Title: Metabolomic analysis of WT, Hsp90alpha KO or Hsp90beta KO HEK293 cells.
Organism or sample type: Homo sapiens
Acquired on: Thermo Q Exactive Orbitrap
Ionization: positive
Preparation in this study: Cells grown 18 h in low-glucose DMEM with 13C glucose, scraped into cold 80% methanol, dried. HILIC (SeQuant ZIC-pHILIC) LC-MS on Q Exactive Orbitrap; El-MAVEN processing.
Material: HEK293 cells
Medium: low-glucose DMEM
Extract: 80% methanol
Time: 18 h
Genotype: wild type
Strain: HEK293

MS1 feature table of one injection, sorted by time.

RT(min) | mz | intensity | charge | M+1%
6.71 | 361.164 | 2.0e5 | 1 | 10
6.71 | 345.186 | 1.9e5 | 1 | 10
6.71 | 92.424 | 1.1e5 | - | -
6.71 | 438.242 | 9.7e4 | - | -
6.71 | 214.091 | 8.5e4 | - | -
6.71 | 476.202 | 8.2e4 | - | -
6.71 | 215.139 | 7.8e4 | - | -
6.71 | 454.220 | 7.6e4 | - | -
6.71 | 215.956 | 5.0e4 | - | -
6.71 | 231.097 | 4.7e4 | - | -
6.71 | 289.069 | 3.0e4 | - | -
6.71 | 274.071 | 2.7e4 | - | -
6.71 | 202.144 | 2.5e4 | - | -
6.73 | 132.111 | 1.3e5 | - | -
6.73 | 329.142 | 1.2e5 | - | -
6.73 | 293.128 | 9.8e4 | - | -
6.73 | 217.092 | 8.8e4 | - | -
6.73 | 863.840 | 8.1e4 | - | -
6.73 | 234.024 | 7.5e4 | - | -
6.73 | 348.174 | 7.4e4 | - | -
6.73 | 301.143 | 7.0e4 | - | -
6.73 | 175.108 | 6.3e4 | - | -
6.73 | 460.223 | 6.2e4 | - | -
6.73 | 365.155 | 5.4e4 | - | -
6.73 | 184.003 | 2.8e4 | - | -
6.75 | 326.192 | 1.1e5 | - | -
6.75 | 472.226 | 9.5e4 | - | -
6.75 | 225.029 | 9.0e4 | - | -
6.75 | 118.081 | 8.0e4 | - | -
6.75 | 145.050 | 6.0e4 | - | -
6.75 | 261.043 | 4.8e4 | - | -
6.75 | 337.427 | 4.6e4 | - | -
6.75 | 494.208 | 4.6e4 | - | -
6.75 | 75.031 | 2.6e4 | - | -
6.77 | 321.202 | 1.7e5 | 1 | 21
6.77 | 170.096 | 8.1e4 | - | -
6.77 | 383.146 | 5.4e4 | - | -
6.77 | 439.244 | 4.2e4 | - | -
6.77 | 204.046 | 2.6e4 | - | -
6.79 | 118.082 | 2.2e5 | - | -
